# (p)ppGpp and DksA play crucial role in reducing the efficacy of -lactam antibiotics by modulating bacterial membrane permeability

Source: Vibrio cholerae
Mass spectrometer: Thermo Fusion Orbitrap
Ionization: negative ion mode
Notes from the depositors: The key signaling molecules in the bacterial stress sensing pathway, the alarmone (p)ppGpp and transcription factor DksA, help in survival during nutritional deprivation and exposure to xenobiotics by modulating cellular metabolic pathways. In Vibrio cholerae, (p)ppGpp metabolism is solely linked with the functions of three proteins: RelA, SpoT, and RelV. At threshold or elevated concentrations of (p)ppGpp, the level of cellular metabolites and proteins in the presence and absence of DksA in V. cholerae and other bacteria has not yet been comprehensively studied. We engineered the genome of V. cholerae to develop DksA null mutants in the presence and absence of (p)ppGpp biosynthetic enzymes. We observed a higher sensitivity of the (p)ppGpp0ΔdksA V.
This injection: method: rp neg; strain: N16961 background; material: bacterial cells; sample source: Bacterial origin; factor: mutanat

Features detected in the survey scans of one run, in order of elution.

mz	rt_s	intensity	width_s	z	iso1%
306.938	320	1.4e4	179	-	-
222.950	320	5.1e3	23	-	-
169.834	320	4.5e3	64	-	-
78.959	320	4.3e3	80	-	-
140.035	320	3.5e3	21	-	-
232.945	320	2.5e3	16	-	-
196.011	322	1.5e4	9	-	-
136.863	322	9.1e3	21	-	-
195.855	322	6.9e3	106	-	-
263.956	322	4.7e3	19	-	-
125.024	322	3.7e3	25	-	-
200.998	322	3.5e3	18	-	-
360.858	322	3.1e3	16	-	-
123.946	322	2.7e3	18	-	-
365.884	323	5.1e3	55	-	-
199.805	323	4.2e3	21	-	-
145.942	323	3.7e3	23	-	-
240.903	323	3.2e3	11	-	-
425.569	325	5.7e3	12	-	-
258.819	325	4.0e3	14	-	-
272.912	325	3.9e3	14	-	-
617.225	325	3.5e3	44	-	-
248.887	325	2.9e3	25	-	-
227.104	327	3.0e4	7	-	-
316.875	327	5.2e3	158	-	-
90.773	327	5.1e3	20	-	-
191.014	327	4.4e3	75	-	-
344.911	327	4.0e3	53	-	-
572.852	327	3.3e3	23	-	-
152.035	327	3.2e3	20	-	-
116.035	329	3.0e4	356	-	-
211.918	329	8.0e3	140	-	-
367.052	329	4.0e3	14	-	-
224.999	329	3.7e3	43	-	-
330.899	329	3.6e3	16	-	-
152.978	331	1.8e4	202	-	-
122.894	331	4.1e3	43	-	-
187.874	331	3.8e3	37	-	-
146.987	331	3.5e3	41	-	-
83.050	331	3.0e3	29	-	-
748.195	332	1.9e4	7	-	-
770.177	332	7.5e3	7	-	-
219.087	332	6.8e3	11	-	-
153.868	332	4.1e3	16	-	-
292.909	332	3.3e3	21	-	-
188.942	332	3.1e3	14	-	-
588.656	332	3.0e3	12	-	-
558.055	334	2.3e4	9	2	47
372.902	334	4.7e3	14	-	-
387.876	334	4.0e3	11	-	-
159.982	334	2.9e3	20	-	-
438.874	336	4.3e3	16	-	-
508.877	336	3.9e3	27	-	-
172.007	336	3.9e3	11	-	-
243.947	336	3.8e3	21	-	-
272.981	336	3.7e3	13	-	-
424.912	336	3.5e3	13	-	-
222.950	336	3.4e3	29	-	-
128.017	338	3.4e4	11	-	-
90.993	338	1.8e4	44	-	-
227.020	338	1.7e4	7	-	-
196.005	338	4.5e3	9	-	-
68.996	338	4.3e3	28	-	-
193.035	338	4.2e3	53	-	-
352.912	338	4.0e3	11	-	-
185.866	338	3.2e3	18	-	-
130.944	339	3.1e4	11	-	-
136.863	339	7.3e3	39	-	-
100.004	339	5.9e3	119	-	-
511.793	339	5.2e3	122	-	-
198.936	339	3.7e3	13	-	-
360.178	341	1.8e4	7	-	-
528.843	341	4.5e3	57	-	-
485.887	341	4.2e3	30	-	-
151.040	343	4.4e3	27	-	-
237.908	343	4.1e3	32	-	-
201.113	343	3.4e3	9	-	-
90.995	345	1.1e4	16	-	-
125.024	345	4.2e3	16	-	-
536.884	345	3.8e3	60	-	-
476.875	345	3.5e3	25	-	-
238.937	347	6.6e3	230	-	-
111.009	347	3.4e3	21	-	-
92.010	347	3.4e3	18	-	-
456.862	347	3.2e3	23	-	-
394.530	348	1.7e4	9	-	-
298.177	348	8.2e3	7	-	-
197.043	348	7.1e3	7	-	-
330.899	348	3.8e3	11	-	-
254.990	348	3.2e3	21	-	-
229.156	350	3.3e4	5	-	-
790.066	350	2.1e4	9	-	-
808.077	350	1.3e4	9	-	-
320.887	350	6.2e3	138	-	-
249.905	350	5.0e3	57	-	-
126.881	350	3.9e3	18	-	-
141.868	350	3.3e3	14	-	-
461.882	350	3.1e3	18	-	-
284.925	350	2.6e3	18	-	-
174.829	352	6.6e3	43	-	-
